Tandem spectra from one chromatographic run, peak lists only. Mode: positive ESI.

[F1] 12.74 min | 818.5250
+++ [above 20% of base peak]	818.5287
+ [below 5%]	117.0920 447.1187 448.1342 499.6912 533.9026 600.2009 618.7796 635.4670 638.3368 651.3915 654.5858 662.4293 675.9316 758.4487 761.5236 816.3375

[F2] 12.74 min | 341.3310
+++ [above 20% of base peak]	256.2649 257.2679
++ [5-20%]	88.0740 116.1087 250.1051 258.2869 301.0733
+ [below 5%]	203.0745 203.1465 205.0812 215.1894 241.1050 245.0784 254.0850 296.3099 327.2099

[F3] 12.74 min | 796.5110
+++ [above 20% of base peak]	796.5139
+ [below 5%]	141.0861 243.0597 375.0923 376.1701 464.2657 545.3246 551.2134 602.6550 630.3231 639.7853 656.4999 661.4889 669.3586 672.3729 769.5023 771.6458 782.0922

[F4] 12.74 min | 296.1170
+++ [above 20% of base peak]	91.0576 97.1010 107.0897 134.0705 158.0930 186.0930 213.1507 226.1702 238.1544 239.1318 252.0835 254.2528 256.2556 256.2668 278.1956 280.1235 281.1278 282.1172

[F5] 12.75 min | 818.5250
+++ [above 20% of base peak]	818.5280
+ [below 5%]	266.1164 379.0161 413.2772 577.5137 582.0125 621.0891 648.4112 654.5623 658.3976 658.9404 683.3519 698.9363 707.4380 737.2192 778.3986

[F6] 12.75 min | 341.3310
+++ [above 20% of base peak]	256.2727 257.2679
++ [5-20%]	183.0595 240.1004 256.2628 258.2815 301.0811
+ [below 5%]	72.0648 102.0975 109.0984 116.1077 138.0353 158.1205 173.1742 193.1229 214.1651 225.0350 240.1836

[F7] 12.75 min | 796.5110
+++ [above 20% of base peak]	796.5149
+ [below 5%]	394.3021 479.7068 537.9680 561.7024 570.2863 598.2751 726.9080 755.4420

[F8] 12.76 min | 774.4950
+++ [above 20% of base peak]	774.5015
+ [below 5%]	89.0670 393.3188 602.5476

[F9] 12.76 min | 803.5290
+++ [above 20% of base peak]	413.2663
++ [5-20%]	414.2693

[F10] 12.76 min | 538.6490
+++ [above 20% of base peak]	115.0774 133.0901 143.0863 155.0459 168.1092 207.1026 282.3176 297.2359 339.2222 415.8014 441.2086 449.3206 497.2887 498.2744 498.2912 499.3424 521.3262 538.6474

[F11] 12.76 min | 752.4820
+++ [above 20% of base peak]	752.4896
+ [below 5%]	227.1385 231.1653 380.2369 414.2790 449.3393 529.6539 597.3839 604.1375 604.8188 611.4648 709.4238

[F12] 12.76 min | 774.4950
+++ [above 20% of base peak]	774.5023
+ [below 5%]	413.2780 451.1774 730.3244

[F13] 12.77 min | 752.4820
+++ [above 20% of base peak]	752.4887
+ [below 5%]	177.1120 186.1305 689.0288 736.0351

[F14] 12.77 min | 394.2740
+++ [above 20% of base peak]	83.0832 89.0581 123.1269 149.0202 150.0232 150.0332 151.0332 151.1021 219.0705 260.8888 282.1659 331.3435
++ [5-20%]	173.0920 251.1582 281.0579 282.1851 306.2294 344.3367

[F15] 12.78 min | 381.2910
+++ [above 20% of base peak]	67.0522 69.0777 79.0514 81.0678 93.0725 95.0845 97.1033 107.0907 109.1049 121.0983 121.1067 122.0978 123.1203 129.0809 133.0802 185.0143 205.2026 230.1702

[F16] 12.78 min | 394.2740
+++ [above 20% of base peak]	149.0242 150.0239 150.0298 151.0264 151.0323 152.0308 152.0407 164.1557 189.1626 191.1861 199.1570 203.1760 261.2605 282.1747 317.2644
++ [5-20%]	89.0600 91.0572 176.1442

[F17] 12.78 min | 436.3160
+++ [above 20% of base peak]	149.0240
++ [5-20%]	150.0283 285.1723 395.3020
+ [below 5%]	154.0377 284.1687 395.2403 396.2913

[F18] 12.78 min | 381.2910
+++ [above 20% of base peak]	67.0529 79.0577 95.0837 105.0770 109.1060 121.1026 123.1160 125.1343 135.1148 137.1403 151.1486 161.0973 163.1501 191.0144 191.1715 191.1828 220.2166 332.2094

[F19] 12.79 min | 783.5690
+++ [above 20% of base peak]	393.2968 413.2675
++ [5-20%]	394.3036
+ [below 5%]	414.2616 414.2782

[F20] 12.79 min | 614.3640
+++ [above 20% of base peak]	71.0851 291.0988 301.0028 457.1112 457.1263 569.2455 571.2407
++ [5-20%]	149.0215 194.9945 249.0438 265.0545 293.0837 300.9902 344.9839 346.9856 389.0161 439.0934 614.3663

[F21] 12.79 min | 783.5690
+++ [above 20% of base peak]	393.2974 413.2674
++ [5-20%]	394.3030 414.2731

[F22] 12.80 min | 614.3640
+++ [above 20% of base peak]	251.0441 263.0572 301.0058 344.9952 368.9895 405.2321 413.1162 437.1052 457.1042 457.1228 459.1075 459.1322 569.2209 569.2554 570.2399 571.2411 572.2541 576.3331

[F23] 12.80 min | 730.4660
+++ [above 20% of base peak]	730.4747
+ [below 5%]	589.4919

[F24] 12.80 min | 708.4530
+++ [above 20% of base peak]	708.4612

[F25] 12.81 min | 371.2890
+++ [above 20% of base peak]	83.0485 101.0587 111.0440 129.0550
++ [5-20%]	71.0895 83.0579 101.0678 111.0542 112.0447 130.0629 161.1290 195.1198 215.1805 219.9880 241.2124 339.1870 353.2823 365.3014

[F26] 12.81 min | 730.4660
+++ [above 20% of base peak]	730.4753
+ [below 5%]	589.4775

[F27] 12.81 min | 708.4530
+++ [above 20% of base peak]	708.4626

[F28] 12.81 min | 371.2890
+++ [above 20% of base peak]	111.0465 111.0521 257.2307
++ [5-20%]	83.0848 101.0584 101.0672 109.1005 129.0548 129.0624 147.0665 176.1195 219.9880 223.1624 238.0821 255.0825 259.2107 259.2450 342.4258

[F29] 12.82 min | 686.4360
+++ [above 20% of base peak]	686.4482

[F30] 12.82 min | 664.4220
+++ [above 20% of base peak]	664.4361

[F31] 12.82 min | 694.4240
+++ [above 20% of base peak]	89.0628 117.0889 133.0884 243.1431 243.1635 421.3463 552.1918 664.9362 665.4341

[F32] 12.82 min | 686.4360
+++ [above 20% of base peak]	686.4484

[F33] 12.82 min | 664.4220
+++ [above 20% of base peak]	664.4351
+ [below 5%]	664.4917

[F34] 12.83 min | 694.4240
+++ [above 20% of base peak]	97.1045 117.0915 133.0863 175.0975 177.1219 201.1106 263.1845 414.4213 416.1422 462.3003 530.5702 665.4676 683.4283

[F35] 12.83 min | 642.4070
+++ [above 20% of base peak]	642.4228

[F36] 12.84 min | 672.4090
+++ [above 20% of base peak]	89.0574 117.0933 177.1072 239.1506 329.1767 369.1590 395.2769 438.3459 459.3145 509.3323 534.1810 642.4186 642.9130 642.9341 643.4319 643.9285

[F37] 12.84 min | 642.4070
+++ [above 20% of base peak]	642.4227

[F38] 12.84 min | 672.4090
+++ [above 20% of base peak]	95.0493 117.0904 125.1333 131.0722 133.0866 249.1132 249.1698 305.0956 391.3854 406.2773 415.2544 501.9846 606.5259 641.5861 642.4544 642.9312 643.4450 660.5231

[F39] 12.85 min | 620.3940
+++ [above 20% of base peak]	620.4083

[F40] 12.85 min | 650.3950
+++ [above 20% of base peak]	89.0607 101.0607 117.0949 133.0826 133.0944 237.1667 264.9198 285.1060 459.3615 465.2953 481.3370 535.2328 560.2747 565.3414 578.4594 605.5224 620.9260 621.4161

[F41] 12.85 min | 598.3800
+++ [above 20% of base peak]	598.3970
+ [below 5%]	598.4580

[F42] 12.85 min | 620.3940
+++ [above 20% of base peak]	620.4090

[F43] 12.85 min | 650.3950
+++ [above 20% of base peak]	133.0897 133.1134 193.1095 219.1340 268.1982 315.1200 320.2666 383.3731 399.2703 419.4882 453.2316 456.2185 608.9623 615.4567 620.4378 621.3981 621.4275 622.3980

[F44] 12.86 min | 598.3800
+++ [above 20% of base peak]	598.3956

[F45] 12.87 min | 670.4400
+++ [above 20% of base peak]	73.0695 133.0935 529.2509 558.3591 599.4208 642.4129 642.4373 642.9174 643.4133 651.2150

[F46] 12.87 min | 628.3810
+++ [above 20% of base peak]	89.0613 133.0789 133.0846 133.0938 137.0267 155.1750 177.1120 242.1067 247.1083 303.1373 398.2025 415.2543 466.2978 584.3477 598.4053 598.8786 599.3912
++ [5-20%]	91.0763

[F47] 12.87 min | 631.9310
+++ [above 20% of base peak]	166.0914 226.2641 233.0776 263.2346 308.2231 320.2566 356.3190 403.8953 486.2935 512.3990 523.4261 544.2739 547.1451 576.8764 589.4655 598.3940 598.8951 631.9330

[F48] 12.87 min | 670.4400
+++ [above 20% of base peak]	515.3223 620.4165 628.9093 642.4233 664.3643

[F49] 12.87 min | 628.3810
+++ [above 20% of base peak]	87.0431 89.0577 133.0926 133.1001 177.1089 177.1181 177.1692 269.1663 282.1609 294.2052 337.6544 344.2368 400.1409 422.3875 526.8381 598.4033 598.8987 598.9238

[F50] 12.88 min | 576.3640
+++ [above 20% of base peak]	576.3827
+ [below 5%]	576.7013

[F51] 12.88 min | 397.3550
+++ [above 20% of base peak]	95.0880 105.0684 107.0884 133.1005 135.1190 147.1185 149.1331 161.1296 161.1386 163.1489 189.1630 243.2130
++ [5-20%]	69.0723 95.0826 109.0976 109.1046 123.1147 187.1528

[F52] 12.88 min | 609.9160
+++ [above 20% of base peak]	149.0244 166.0939 172.1118 188.1006 201.1330 261.2188 302.2069 318.1145 353.1479 377.1870 441.2485 442.2818 466.9933 468.3194 553.4753 576.3689 577.3794 593.4703

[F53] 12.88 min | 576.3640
+++ [above 20% of base peak]	576.3832
+ [below 5%]	576.4382

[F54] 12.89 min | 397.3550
+++ [above 20% of base peak]	95.0881 119.0885 135.1169 147.1182 149.1342 161.1322 175.1479 229.1986 287.2767
++ [5-20%]	97.1025 105.0714 109.0998 123.1187 133.0989 137.1298 159.1237 163.1487 203.1860

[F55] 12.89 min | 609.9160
+++ [above 20% of base peak]	338.1587 343.0177 454.2735 576.3759 576.3933 576.8818
++ [5-20%]	133.0842 141.8965 199.0968 208.1685 261.1372 265.1534 290.9599 303.1222 361.2729 382.1422 413.3047 565.6356

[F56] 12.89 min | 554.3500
+++ [above 20% of base peak]	554.3701

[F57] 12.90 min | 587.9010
+++ [above 20% of base peak]	135.0882 142.9432 166.0914 175.1400 250.1767 261.1703 315.1442 331.1839 453.3812 459.3388 462.9142 475.2733 525.3921 532.3809 542.4553 548.3619 554.8818 570.3546

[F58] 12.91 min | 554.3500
+++ [above 20% of base peak]	554.3697

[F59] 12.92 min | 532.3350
+++ [above 20% of base peak]	532.3560
+ [below 5%]	532.4103 532.6756

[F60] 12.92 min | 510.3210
+++ [above 20% of base peak]	55.0521 89.0589 125.1009 150.1031 177.1243 276.1576 283.1785 296.0304 412.3608 419.2193 423.1369 469.3558 504.6539

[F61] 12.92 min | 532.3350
+++ [above 20% of base peak]	194.1277

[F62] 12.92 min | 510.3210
+++ [above 20% of base peak]	89.0618 133.0912 177.1225 265.1217 294.2136 447.4243 457.4063 479.7227 480.3407

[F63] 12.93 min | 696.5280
+++ [above 20% of base peak]	262.2535 516.4774
++ [5-20%]	263.2629 504.4797 517.4805 518.4966 534.4882
+ [below 5%]	245.2313 263.2502 272.2544 280.2630 519.4972 535.4916

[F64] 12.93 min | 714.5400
+++ [above 20% of base peak]	262.2545 516.4777 517.4829 534.4868 534.5045 535.4924 696.5429
++ [5-20%]	263.2564 504.4745 518.4960 697.5380
+ [below 5%]	233.2240 245.2259 250.2551 263.2653 272.2578 505.4865

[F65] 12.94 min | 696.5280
+++ [above 20% of base peak]	262.2538 516.4764 517.4820
++ [5-20%]	263.2563 272.2582 518.4926 534.4893
+ [below 5%]	245.2272 280.2628

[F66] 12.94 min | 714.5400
+++ [above 20% of base peak]	262.2534 516.4791 517.4849 534.4879 696.5444
++ [5-20%]	245.2265 263.2598 504.4767 518.4947 535.4918 697.5372
+ [below 5%]	233.2212 263.2492 272.2570 280.2630 281.2715 535.5203 697.5641

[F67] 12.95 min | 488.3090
+++ [above 20% of base peak]	80.0533 110.0831 168.0975 203.0555 237.0572 259.7780 263.1487 280.1765 290.2399 294.2285 388.9303 390.4316 407.4072 417.4541 447.1943 447.2687 471.4090 479.5734

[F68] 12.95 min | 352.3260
+++ [above 20% of base peak]	270.2791
++ [5-20%]	271.2841

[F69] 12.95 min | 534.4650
+++ [above 20% of base peak]	262.2527
++ [5-20%]	151.1506 250.2543 263.2596 281.2730
+ [below 5%]	109.1112 121.1003 233.2249 262.2840 263.2484 272.2641 280.2630

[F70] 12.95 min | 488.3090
+++ [above 20% of base peak]	80.9402 133.0644 135.0873 137.0430 148.0347 156.9645 163.0739 171.1084 189.1216 319.3035 323.2729 369.1138 404.1574 414.9138 425.4170 447.2578 454.1512 482.2688

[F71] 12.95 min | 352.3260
+++ [above 20% of base peak]	270.2787
++ [5-20%]	271.2824

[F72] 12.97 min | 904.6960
+++ [above 20% of base peak]	904.6958
++ [5-20%]	133.0864 887.6719 888.6567
+ [below 5%]	73.0275 73.0658 89.0567 97.1050 177.1160 221.1405 309.1985 341.3438 441.2713 469.3162 485.3108 693.5694 712.5759 781.5759

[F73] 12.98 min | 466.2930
+++ [above 20% of base peak]	95.0883 112.9593 133.0547 177.1034 211.1100 218.1476 228.1486 255.0287 291.2152 299.1933 315.2645 365.9690 391.2552 425.2094 425.2802 425.2940 425.3337 439.3984

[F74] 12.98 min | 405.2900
+++ [above 20% of base peak]	97.1077 133.1031 137.1319 149.0267 149.0498 163.0601 165.0760 177.0752 191.0898 243.2144 281.9998 304.2206 353.3211 355.3429 357.3638 360.3229 365.2835 388.3068

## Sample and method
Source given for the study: cover crops
Preparation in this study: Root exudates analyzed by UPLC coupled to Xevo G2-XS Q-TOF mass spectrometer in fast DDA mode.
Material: root exudate
Study: CoverCrop RootExudates LCMS/MS DDA
Accession: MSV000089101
